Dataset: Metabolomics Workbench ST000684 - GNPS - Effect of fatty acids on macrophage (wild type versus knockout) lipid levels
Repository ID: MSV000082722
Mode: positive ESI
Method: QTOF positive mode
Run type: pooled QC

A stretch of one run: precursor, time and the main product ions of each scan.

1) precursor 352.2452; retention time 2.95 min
59.0635;875,
74.0976;10000,
88.1112;498,
123.1133;387,
149.0263;631,
151.0976;429,
154.0894;434,
209.1675;303,
251.1427;266,
253.1553;267,
274.9388;347,
275.1074;278,
279.1007;303,
310.1627;443,
310.2747;221,
317.2323;895,
335.2892;1126,
335.3091;1190

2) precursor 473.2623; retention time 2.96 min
59.0627;1580,
88.1122;962,
301.1301;81,
310.2834;55,
336.1846;172,
396.3469;93,
410.2409;105,
413.2164;95,
413.2617;497,
413.3011;127,
413.3204;317,
414.2680;95,
415.3113;127,
438.3665;359,
456.3364;334,
456.3795;445,
473.2664;10000

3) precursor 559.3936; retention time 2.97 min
59.0636;10000,
226.0574;1280,
270.0028;1008,
283.0461;1547,
358.0563;1644,
358.0895;1612,
360.0611;1486,
373.0904;1316,
374.0857;1318,
374.1005;3262,
375.0932;1583,
376.0972;1322,
435.3019;1067,
499.2392;1370,
503.1345;7334,
503.1546;4510,
524.4686;1171,
542.1568;2222,
542.2872;1190,
542.3577;952,
542.3835;2381,
542.4267;1587

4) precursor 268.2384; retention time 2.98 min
59.0507;761,
84.0832;4670,
108.0770;3989,
121.0627;817,
125.1037;1622,
126.0888;4170,
137.0995;1160,
143.1537;9395,
149.1109;907,
152.1056;6172,
166.9570;959,
167.1148;1281,
167.1501;2240,
185.1628;1011,
185.1772;2358,
191.1488;685,
209.1628;10000,
210.1098;1794,
226.1212;2979,
251.1081;1570,
251.1850;3867,
251.9699;1965

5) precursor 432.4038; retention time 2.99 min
88.1094;153,
119.0849;1466,
129.0540;147,
135.0793;773,
157.0996;306,
159.1170;157,
269.2188;157,
281.1333;382,
340.3566;2190,
350.2894;163,
351.2948;166,
363.3080;1748,
381.3073;170,
383.3194;290,
397.2014;240,
397.2998;223,
397.3265;243,
414.3849;142,
415.2103;4319,
415.2789;154,
415.3310;349,
432.4033;10000

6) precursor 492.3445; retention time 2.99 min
88.1110;168,
102.1291;834,
251.0459;600,
307.1084;1444,
320.3328;1288,
338.3449;994,
363.1715;2279,
397.0678;293,
399.0489;163,
411.1014;126,
411.3148;139,
418.3186;140,
419.2357;1858,
429.2932;243,
474.3281;821,
474.3535;117,
475.1705;135,
475.3004;4937,
490.7614;181,
492.3462;10000

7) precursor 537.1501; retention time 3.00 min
123.0861;960,
211.0221;1609,
223.0586;2611,
266.9996;3223,
269.1309;1931,
274.9946;1550,
281.0434;1103,
297.0750;716,
315.0891;737,
355.0721;8085,
371.1034;10000,
403.2116;8480,
455.3109;960,
455.3360;886,
476.2502;680,
477.1963;681,
477.2480;5331,
477.2756;1890,
481.1595;5390,
496.2943;1157,
496.3159;1465,
504.1039;1633

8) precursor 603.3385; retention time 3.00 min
59.0633;365,
71.0592;99,
73.0766;83,
102.1325;51,
183.0423;86,
229.0007;61,
229.0087;86,
325.2743;109,
435.1720;925,
435.1924;105,
440.3326;105,
456.3567;193,
545.2870;242,
568.3965;72,
586.3810;73,
586.4313;73,
603.3359;10000

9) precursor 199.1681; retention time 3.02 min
54.9857;363,
57.9366;512,
69.0735;508,
72.0504;726,
74.1012;474,
85.1008;958,
85.9410;510,
97.9874;363,
98.9585;2468,
98.9743;6144,
113.9835;261,
116.9474;1813,
126.9669;965,
138.9729;577,
139.0571;577,
140.0038;724,
157.0972;1226,
157.9745;10000,
158.0105;3097,
180.9717;329,
181.0078;329,
181.1103;905

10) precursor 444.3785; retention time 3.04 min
59.0632;2666,
88.1133;219,
121.1006;236,
139.1118;298,
185.1192;1207,
185.1280;185,
203.1226;444,
302.1611;203,
309.2237;205,
323.2445;280,
335.2896;428,
363.2808;583,
377.3379;454,
381.3801;304,
395.3148;774,
399.2657;233,
409.3402;236,
409.3661;670,
427.2380;322,
427.3503;241,
427.3740;707,
444.3791;10000

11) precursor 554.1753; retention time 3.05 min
73.0493;208,
207.0306;853,
223.0635;2268,
266.9957;2587,
281.0516;1695,
297.0744;334,
297.0915;464,
341.0231;285,
355.0698;7062,
371.1011;10000,
420.1802;595,
429.0846;320,
445.1151;434,
519.1420;860,
537.1516;1156,
537.3330;278,
537.4288;398,
554.1779;2636

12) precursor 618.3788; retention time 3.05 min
88.0798;104,
88.1135;3091,
161.1359;177,
175.1120;110,
327.1898;101,
425.3380;230,
435.1542;116,
441.3309;175,
455.3227;178,
455.3558;178,
473.3651;242,
531.2729;192,
555.2005;66,
558.8965;132,
573.3129;267,
573.3382;200,
601.3579;205,
601.4116;614,
618.3807;10000

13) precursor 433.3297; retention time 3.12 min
119.0852;994,
120.0874;477,
135.0776;256,
189.1719;204,
197.0761;209,
299.2477;352,
313.2470;380,
341.2850;630,
356.2826;312,
364.3175;273,
367.2738;485,
367.2910;364,
373.2378;574,
373.2547;202,
373.2890;1537,
398.3078;330,
415.3143;404,
415.3365;516,
416.2100;1926,
416.2827;303,
416.3541;438,
433.3267;10000

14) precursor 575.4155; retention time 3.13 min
59.0630;561,
149.0226;5151,
150.0263;1733,
161.1315;245,
205.0836;3025,
206.0878;2233,
279.1576;7231,
280.1620;7290,
296.1884;261,
297.1876;333,
387.3032;985,
471.2629;179,
499.3659;216,
515.2982;156,
515.3286;188,
517.3561;199,
517.3748;512,
540.4358;267,
575.4117;10000

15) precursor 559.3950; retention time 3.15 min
59.0626;861,
59.0761;111,
314.2793;128,
559.3874;10000

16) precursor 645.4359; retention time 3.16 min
301.0825;315,
301.1394;10000,
367.2819;1467,
610.4338;356,
645.4443;5576

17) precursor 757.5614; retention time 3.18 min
413.2632;10000

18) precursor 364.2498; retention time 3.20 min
95.0855;262,
151.0958;228,
253.2488;367,
254.2564;543,
255.2585;1311,
271.2620;304,
273.2730;410,
323.2267;8857,
323.3144;230,
327.2901;719,
328.3013;743,
329.2958;10000,
346.2997;280,
347.3084;6904,
364.2531;892

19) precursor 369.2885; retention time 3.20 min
324.3251;1115,
369.2879;10000

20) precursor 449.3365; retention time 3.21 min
59.0628;2610,
104.9940;200,
137.0216;84,
307.2585;204,
315.2087;130,
315.2267;211,
367.2832;2937,
389.2622;1576,
431.3979;62,
432.3461;156,
449.3318;10000

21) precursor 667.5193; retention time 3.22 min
309.2103;1837,
323.2248;3467,
323.3127;253,
351.3160;126,
383.2462;504,
552.5020;314,
607.3617;77,
607.4943;3774,
649.4298;164,
667.5170;10000

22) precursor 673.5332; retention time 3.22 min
329.2423;10000,
367.2827;1531,
389.2601;551,
613.5020;972,
638.4717;282,
673.5327;7983

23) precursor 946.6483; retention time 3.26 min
367.2791;347,
602.3541;10000,
661.4969;239,
662.5068;757,
946.6482;2074

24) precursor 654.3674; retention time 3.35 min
353.1861;401,
525.1965;257,
581.2717;1011,
637.3254;10000

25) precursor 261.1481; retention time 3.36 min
98.9770;10000,
99.9802;3405,
140.0008;610,
141.0080;3869,
158.9950;2228,
159.0341;4178,
160.0200;652,
160.0342;2282,
173.0998;678,
201.0229;2192,
201.0529;731,
219.0542;1907,
226.1219;1163,
226.1828;2325,
243.2129;1205,
244.1129;805,
244.1670;1207

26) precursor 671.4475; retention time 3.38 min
301.1422;1074,
393.2942;10000,
671.4562;2891

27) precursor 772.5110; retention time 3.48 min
184.0738;461,
364.2551;317,
373.2272;372,
381.3105;199,
382.3148;244,
391.2434;635,
408.2397;229,
413.2661;468,
414.2794;146,
496.2324;177,
514.2520;167,
532.2734;183,
595.4709;175,
604.3546;251,
613.4855;720,
631.4935;180,
712.3521;151,
736.4715;154,
736.5005;451,
754.5040;2712,
755.5792;156,
772.5190;10000

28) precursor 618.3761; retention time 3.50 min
88.1134;10000,
227.1212;683,
327.1751;1025,
382.1378;886,
391.2719;897,
425.3417;779,
441.3200;4128,
441.3332;1191,
453.3681;3216,
455.3536;968,
477.3540;742,
498.2921;1518,
506.1976;1317,
512.9640;770,
517.3320;2492,
523.3817;1037,
531.2848;1567,
559.1793;1072,
562.2600;2149,
583.4323;821,
601.3622;2501,
601.4851;834

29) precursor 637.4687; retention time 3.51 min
89.0606;137,
133.0844;309,
177.1161;178,
221.1346;172,
337.0144;180,
353.1902;191,
359.3648;419,
393.0833;144,
413.2665;331,
449.1570;322,
463.9975;187,
517.3195;696,
525.1895;361,
577.2390;209,
577.2646;148,
577.3693;522,
581.2414;1633,
602.4443;213,
628.9543;1281,
629.4391;154,
629.4623;195,
637.4690;10000

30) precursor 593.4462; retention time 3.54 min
89.0603;304,
133.0850;428,
155.0975;108,
177.1113;422,
221.1364;154,
253.2851;65,
265.1690;116,
309.1863;98,
341.3380;96,
353.2132;66,
385.3733;134,
457.1981;69,
458.7828;202,
463.2888;143,
533.3166;79,
576.3502;273,
576.3945;191,
576.9122;71,
584.9227;1686,
585.4305;789,
591.5691;121,
593.4407;10000

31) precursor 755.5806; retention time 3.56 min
184.0739;281,
219.1758;755,
365.1332;1094,
365.1496;666,
365.3007;1982,
397.2910;1293,
413.2667;10000,
572.4973;1234,
696.4633;209,
696.4883;800,
737.5113;208,
738.5109;308,
738.5423;354

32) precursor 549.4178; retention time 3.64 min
89.0590;386,
119.0822;175,
133.0851;714,
177.1095;455,
204.9843;292,
221.1359;147,
317.1071;811,
341.3341;382,
377.1181;163,
377.1364;143,
385.3665;153,
386.3570;141,
406.2469;332,
414.7581;287,
415.2519;147,
489.2480;1810,
532.2739;518,
532.3982;145,
540.8987;2230,
541.4083;851,
547.3287;330,
549.4146;10000

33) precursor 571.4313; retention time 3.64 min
59.0649;336,
89.0585;368,
177.1127;561,
221.1374;248,
293.2167;218,
301.1470;248,
353.2122;374,
385.3651;141,
413.2693;2231,
425.3664;197,
453.3679;203,
497.2183;160,
511.2248;270,
536.3477;221,
536.3994;331,
554.3867;225,
554.4315;225,
554.4481;169,
562.9095;1830,
563.4135;189,
563.4339;453,
571.4256;10000

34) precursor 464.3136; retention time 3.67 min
74.0976;438,
423.3240;10000,
447.2881;1841,
464.3105;541

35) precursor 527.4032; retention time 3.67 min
59.0656;110,
85.1008;144,
89.0602;322,
133.0854;569,
177.1108;548,
221.1346;367,
265.1675;254,
309.1798;411,
341.3481;96,
384.2390;396,
384.2537;102,
397.2306;207,
403.3767;157,
407.3438;157,
416.0453;212,
467.2661;337,
510.3689;528,
510.4377;294,
518.8898;3606,
519.3998;651,
520.3177;178,
527.4032;10000

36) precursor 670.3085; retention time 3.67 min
541.1596;1023,
597.2180;2732,
653.2819;10000,
670.3099;1890

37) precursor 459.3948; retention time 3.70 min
57.0697;119,
59.0628;4849,
69.0463;1317,
88.1131;379,
301.1389;1357,
324.2369;113,
339.2419;116,
377.2988;184,
378.3163;153,
391.2843;363,
392.3517;312,
399.2396;105,
399.2743;420,
406.3666;159,
410.3268;223,
424.3565;308,
424.3794;97,
441.3685;165,
442.3516;166,
442.3719;364,
459.3913;10000

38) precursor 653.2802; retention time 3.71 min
329.0949;255,
485.0863;376,
524.1992;253,
541.1509;833,
541.1774;308,
579.2646;326,
580.2699;2076,
580.3000;242,
597.2145;2385,
618.4659;208,
636.3291;10000,
653.2841;8770

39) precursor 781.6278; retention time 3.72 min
381.2977;10000,
391.3031;395,
391.3257;326,
413.2705;1277,
598.5111;476,
640.5001;303,
721.5294;482,
722.5128;322,
763.5018;331,
781.6228;3479

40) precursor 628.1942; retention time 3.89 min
207.0308;710,
223.0630;2537,
241.0731;305,
266.9985;2111,
281.0508;1937,
297.0816;785,
341.0173;1766,
355.0700;9243,
371.1016;10000,
389.1136;244,
429.0886;1631,
445.1196;2874,
593.1572;839,
611.1670;594,
628.1946;7563

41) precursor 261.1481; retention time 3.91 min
98.9740;10000,
99.9773;2872,
99.9831;837,
140.0034;3940,
141.0048;4758,
160.0004;706,
160.0379;2472,
177.0797;743,
201.0340;396,
201.0656;594

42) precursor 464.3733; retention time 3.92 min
73.8746;207,
74.0978;5317,
88.1130;194,
133.0860;159,
171.1380;463,
404.2232;276,
404.3438;207,
423.2895;212,
423.3247;763,
429.3598;214,
446.3910;581,
447.2912;145,
447.3164;218,
447.3987;727,
464.3749;10000

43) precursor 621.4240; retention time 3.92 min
59.0632;791,
230.2476;226,
343.1877;276,
413.2458;404,
526.2095;342,
561.2910;235,
561.3333;1237,
561.3979;235,
603.4150;610,
621.4182;10000

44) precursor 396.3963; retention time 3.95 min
59.0620;10000,
88.1124;348,
118.0485;272,
154.0350;288,
284.1705;626,
295.2027;725,
319.2999;249,
336.1835;204,
336.3000;510,
364.3251;478,
378.3419;505,
378.3631;271,
379.2232;433,
379.2658;217,
379.3510;975,
396.3933;9741

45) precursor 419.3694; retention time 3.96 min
71.0883;292,
111.1191;304,
133.0864;389,
145.0999;609,
149.0239;1862,
157.1017;589,
159.1157;308,
167.0925;459,
171.1144;290,
173.1337;350,
185.1275;338,
189.1271;329,
253.1906;536,
271.2359;570,
281.2379;268,
355.3252;602,
365.3180;5662,
383.3316;10000,
384.3155;1217,
384.3444;365,
401.3445;2505,
402.3441;685

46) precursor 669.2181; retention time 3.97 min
59.0616;2225,
210.1436;226,
219.1728;6006,
237.1615;320,
277.1532;260,
278.1432;578,
279.0958;941,
279.1243;1245,
279.1906;348,
344.3560;386,
391.3193;514,
391.3406;309,
413.2629;775,
413.2798;670,
554.5233;612,
596.3638;1650,
607.1739;256,
652.3532;886,
652.4543;664,
652.4785;487,
652.5111;487,
669.2200;10000

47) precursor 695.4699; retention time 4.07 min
59.0627;237,
219.1739;7051,
242.1127;543,
413.2617;378,
460.2801;481,
579.5309;289,
580.5386;10000,
622.3963;396,
635.1855;206,
678.4510;3582,
695.4792;8442

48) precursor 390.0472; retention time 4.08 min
95.0860;753,
111.0482;610,
111.0948;925,
129.0556;1455,
148.0622;512,
149.0238;1006,
242.1887;533,
259.2400;678,
277.2402;891,
299.3004;820,
309.2735;679,
309.2945;864,
311.2921;9502,
326.3036;2076,
341.3026;9448,
355.2687;695,
355.3133;3936,
355.3329;2117,
372.3152;711,
373.2332;814,
373.2703;678,
373.3248;10000

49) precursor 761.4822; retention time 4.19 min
179.1056;358,
184.0749;417,
203.1383;153,
219.1744;6206,
576.5024;160,
602.4904;170,
620.5043;147,
632.3389;164,
688.3754;188,
688.4157;197,
743.5139;145,
744.4658;791,
761.4902;10000

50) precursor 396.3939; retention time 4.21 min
59.0626;9736,
118.0867;430,
118.1207;391,
121.0960;203,
172.0416;256,
284.1601;346,
295.1858;327,
338.3354;359,
338.3535;359,
361.3468;283,
364.3239;206,
378.3343;200,
378.3632;320,
379.2188;240,
379.2804;290,
379.3097;410,
379.3624;570,
396.3933;10000

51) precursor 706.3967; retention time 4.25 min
88.1130;1573,
184.0724;239,
315.1052;99,
316.1780;281,
343.2194;172,
364.2639;106,
391.2804;83,
394.3027;83,
413.2719;594,
428.2729;86,
547.4652;782,
547.4951;163,
565.4404;99,
565.4750;740,
644.1463;106,
646.3080;531,
671.4839;132,
688.5366;183,
689.3961;488,
689.4590;146,
689.4977;488,
706.4034;10000

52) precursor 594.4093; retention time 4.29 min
119.0847;2974,
307.2184;251,
439.2803;231,
443.3147;823,
457.2903;632,
487.0457;390,
577.3892;10000,
594.4159;8984

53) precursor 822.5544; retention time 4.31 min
184.0710;1058,
431.2409;93,
549.4885;104,
681.5054;169,
763.5091;127,
804.5511;4070,
822.5574;10000

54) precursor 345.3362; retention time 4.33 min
71.0890;305,
89.1182;341,
93.0554;435,
98.9890;494,
153.0667;335,
155.0319;2192,
181.0126;1154,
216.0302;398,
229.1006;1299,
233.0236;276,
268.1146;296,
285.1662;10000,
285.2975;458,
286.1715;535,
303.1731;472,
327.0700;490,
327.2517;1471,
328.0134;806,
328.0788;8145,
328.1924;981

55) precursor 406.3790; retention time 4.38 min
59.0627;1315,
69.0463;1519,
85.1026;920,
88.1139;952,
101.0652;802,
137.0766;2996,
147.1152;726,
149.0225;2922,
149.0353;568,
150.0309;611,
167.0367;645,
263.1207;647,
275.1676;1378,
280.1712;1002,
311.1946;1056,
323.1629;717,
325.2634;540,
365.1044;762,
371.2776;769,
389.2596;590,
389.3066;1377,
389.3620;10000

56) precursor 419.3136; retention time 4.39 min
57.0717;569,
59.0622;246,
71.0865;1030,
71.0934;280,
85.1015;1181,
88.1099;176,
127.1491;1346,
149.0218;7739,
167.0339;837,
251.1957;186,
251.2415;186,
252.2370;793,
275.1654;1385,
293.1726;1458,
351.3461;307,
360.3273;222,
383.3295;229,
384.3513;230,
402.3456;392,
419.3159;10000

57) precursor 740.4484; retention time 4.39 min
88.1135;482,
279.1517;100,
279.1642;133,
313.2733;275,
350.3418;1658,
413.2564;275,
462.3627;180,
581.4731;182,
599.4639;146,
599.4949;127,
625.5055;179,
625.5344;323,
653.3309;102,
667.3505;833,
697.4348;126,
705.5392;127,
722.4923;321,
723.4114;182,
723.4440;370,
723.4898;161,
723.5239;321,
740.4498;10000

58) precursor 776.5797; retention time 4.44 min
184.0727;1235,
591.5123;147,
617.5099;132,
617.5306;61,
758.5696;1743,
776.5787;10000

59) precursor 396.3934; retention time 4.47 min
59.0624;8560,
118.1211;245,
338.3395;627,
351.3450;256,
379.2924;299,
379.3638;608,
396.3940;10000

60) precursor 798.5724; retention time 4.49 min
113.1327;115,
149.0231;944,
167.0332;349,
184.0726;1064,
261.1483;165,
279.1576;459,
325.2746;122,
391.2840;5610,
408.3111;167,
521.4573;237,
615.4991;282,
739.4916;388,
780.5522;4231,
781.5997;114,
798.5619;10000
